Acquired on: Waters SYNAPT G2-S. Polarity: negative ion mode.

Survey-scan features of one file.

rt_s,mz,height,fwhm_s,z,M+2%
186,409.146,7.8e2,20,-,-
190,256.116,3.2e3,20,-,-
190,275.048,2.4e3,32,-,-
190,369.078,2.2e3,17,-,-
190,344.139,2.1e3,29,-,-
190,299.019,2.0e3,17,-,-
190,263.088,1.8e3,22,-,-
190,301.162,1.4e3,25,-,-
190,134.060,1.3e3,33,-,-
190,356.111,1.3e3,41,-,-
190,257.100,1.3e3,25,-,-
190,448.183,9.4e2,32,-,-
190,379.193,7.1e2,29,-,-
190,344.112,7.1e2,29,-,-
195,181.086,3.2e3,20,-,-
195,407.131,3.0e3,29,-,-
195,149.060,2.9e3,17,-,-
195,393.113,2.8e3,20,-,-
195,233.011,2.8e3,32,-,-
195,309.128,2.2e3,20,-,-
195,273.168,2.1e3,22,-,-
195,289.162,1.7e3,20,-,-
195,225.111,1.6e3,29,-,-
195,371.128,1.3e3,29,-,-
195,271.026,1.1e3,17,-,-
195,225.075,9.4e2,36,-,-
195,333.187,8.5e2,24,-,-
198,429.131,2.9e3,37,-,-
198,325.033,2.6e3,24,-,-
198,507.140,2.4e3,29,-,-
198,555.233,2.4e3,13,-,-
198,413.176,2.1e3,37,-,-
198,223.096,2.1e3,25,-,-
198,249.075,1.9e3,17,-,-
198,278.101,1.6e3,17,-,-
198,473.099,1.6e3,20,-,-
198,409.107,1.5e3,42,-,-
198,471.142,1.2e3,24,-,-
203,269.099,3.0e3,32,-,-
203,255.121,2.4e3,33,-,-
203,251.088,1.7e3,41,-,-
203,315.051,9.1e2,41,-,-
203,475.204,7.3e2,49,-,-
207,407.185,3.1e3,20,-,-
207,471.177,3.1e3,17,-,-
207,497.191,2.5e3,32,-,-
207,425.135,2.0e3,20,-,-
207,267.157,1.8e3,29,-,-
207,320.149,1.7e3,17,-,-
207,480.179,1.2e3,29,-,-
207,515.201,1.2e3,54,-,-
207,307.113,9.6e2,37,-,-
207,395.129,7.8e2,37,-,-
210,269.137,3.0e3,33,-,-
210,446.175,2.4e3,33,-,-
210,313.162,2.3e3,37,-,-
210,347.167,2.0e3,32,-,-
210,313.035,1.5e3,45,-,-
210,317.122,1.3e3,29,-,-
210,467.145,1.2e3,52,-,-
210,521.153,1.0e3,17,-,-
210,163.074,7.5e2,20,-,-
210,283.152,6.5e2,44,-,-
215,411.195,3.1e3,29,-,-
215,131.036,2.4e3,17,-,-
215,287.050,2.0e3,24,-,-
215,433.108,1.9e3,32,-,-
215,297.003,1.7e3,25,-,-
215,318.134,1.6e3,37,-,-
215,151.076,1.6e3,25,-,-
215,215.127,1.4e3,37,-,-
215,237.111,1.3e3,42,-,-
215,217.048,1.3e3,33,-,-
215,459.179,8.9e2,69,-,-
215,137.097,8.8e2,61,-,-
215,373.145,8.5e2,45,-,-
215,359.166,8.5e2,25,-,-
219,455.182,3.1e3,17,-,-
219,407.092,2.4e3,49,-,-
219,251.127,1.9e3,37,-,-
219,348.142,1.4e3,57,-,-
219,287.183,8.7e2,61,-,-
219,381.150,6.2e2,24,-,-
219,291.121,5.8e2,32,-,-
223,419.148,2.9e3,20,-,-
223,367.098,2.8e3,22,-,-
223,392.176,2.2e3,32,-,-
223,317.156,2.1e3,32,-,-
223,647.220,2.1e3,29,-,-
223,415.155,1.9e3,25,-,-
223,423.122,1.1e3,79,-,-
223,435.121,1.0e3,29,-,-
223,414.116,6.9e2,29,-,-
223,489.141,4.2e2,45,-,-
227,407.186,3.2e3,33,-,-
227,491.187,2.8e3,13,-,-
227,199.133,2.8e3,12,-,-
227,355.098,1.9e3,15,-,-
227,339.013,1.4e3,17,-,-
227,479.146,1.0e3,20,-,-
227,291.086,8.8e2,32,-,-
227,253.142,6.5e2,98,-,-
227,157.014,6.1e2,15,-,-
227,343.044,5.6e2,25,-,-
227,297.130,5.0e2,52,-,-
232,297.095,2.5e3,37,-,-
232,239.126,2.4e3,29,-,-
232,229.142,2.2e3,15,-,-
232,119.050,2.0e3,12,-,-
232,499.207,1.9e3,29,-,-
232,323.072,1.8e3,17,-,-
232,269.172,1.6e3,12,-,-
232,549.109,1.6e3,33,-,-
232,267.131,1.1e3,29,-,-
232,305.098,7.8e2,42,-,-
232,475.119,7.2e2,79,-,-
235,201.021,3.2e3,25,-,-
235,384.124,3.0e3,17,-,-
235,453.132,2.2e3,45,-,-
235,549.144,1.8e3,17,-,-
235,431.148,1.4e3,25,-,-
235,389.210,1.2e3,24,-,-
235,114.028,9.5e2,45,-,-
235,483.178,9.4e2,49,-,-
235,687.246,9.2e2,37,-,-
235,467.104,7.7e2,24,-,-
235,249.112,7.5e2,54,-,-
235,435.216,5.6e2,36,-,-
239,509.227,2.2e3,25,-,-
239,364.164,1.8e3,24,-,-
239,242.109,1.7e3,33,-,-
239,179.107,8.7e2,29,-,-
244,242.994,2.8e3,20,-,-
244,213.075,2.4e3,45,-,-
244,316.117,1.1e3,62,-,-
244,261.073,9.8e2,57,-,-
244,295.114,9.7e2,33,-,-
244,255.157,5.2e2,82,-,-
247,539.237,2.6e3,32,-,-
247,465.132,1.3e3,82,-,-
247,289.107,1.2e3,29,-,-
247,265.142,9.6e2,40,-,-
247,562.181,9.3e2,32,-,-
247,457.199,9.2e2,52,-,-
252,297.040,2.8e3,13,-,-
252,309.128,2.2e3,29,-,-
252,540.237,2.0e3,17,-,-
252,555.123,1.1e3,17,-,-
252,279.120,8.9e2,17,-,-
252,243.159,8.6e2,17,-,-
256,213.111,2.0e3,54,-,-
256,318.134,1.9e3,15,-,-
256,546.247,1.7e3,20,-,-
256,471.216,9.9e2,40,-,-
256,529.120,9.2e2,21,-,-
256,235.059,9.0e2,29,-,-
256,311.020,8.7e2,24,-,-
256,235.094,8.1e2,54,-,-
260,341.119,2.3e3,29,-,-
260,497.231,2.2e3,12,-,-
260,386.121,2.1e3,15,-,-
260,421.106,2.0e3,69,-,-
260,432.188,1.3e3,74,-,-
260,412.125,8.4e2,32,-,-
264,364.044,3.2e3,12,-,-
264,441.131,3.0e3,20,-,-
264,495.188,2.1e3,25,-,-
264,281.100,2.0e3,24,-,-
264,447.199,1.7e3,15,-,-
264,329.100,1.1e3,29,-,-
264,575.185,1.0e3,15,-,-
264,195.912,7.8e2,114,-,-
264,565.216,5.4e2,29,-,-
267,489.132,3.3e3,29,-,-
267,471.176,2.7e3,37,-,-
267,331.172,1.5e3,15,-,-
267,439.154,1.3e3,20,-,-
267,733.230,1.2e3,25,1,-
267,349.180,7.7e2,37,-,-
267,491.072,6.6e2,32,-,-
267,605.185,5.7e2,20,-,-
267,475.153,4.9e2,29,-,-
267,431.211,4.4e2,52,-,-
272,705.274,1.8e3,25,-,-
272,199.133,1.6e3,20,-,-
272,320.149,1.4e3,25,-,-
272,157.013,1.1e3,22,-,-
272,489.204,1.0e3,17,-,-
276,340.081,2.9e3,12,-,-
276,461.193,1.3e3,111,-,-
276,277.162,1.2e3,29,-,-
276,346.127,1.1e3,37,-,-
276,523.208,1.1e3,32,-,-
276,505.092,1.0e3,29,-,-
276,209.116,9.6e2,24,-,-
276,393.153,6.4e2,24,-,-
281,257.137,1.1e3,49,-,-
284,399.178,3.1e3,12,-,-
284,262.109,1.2e3,28,-,-
284,281.138,1.1e3,15,-,-
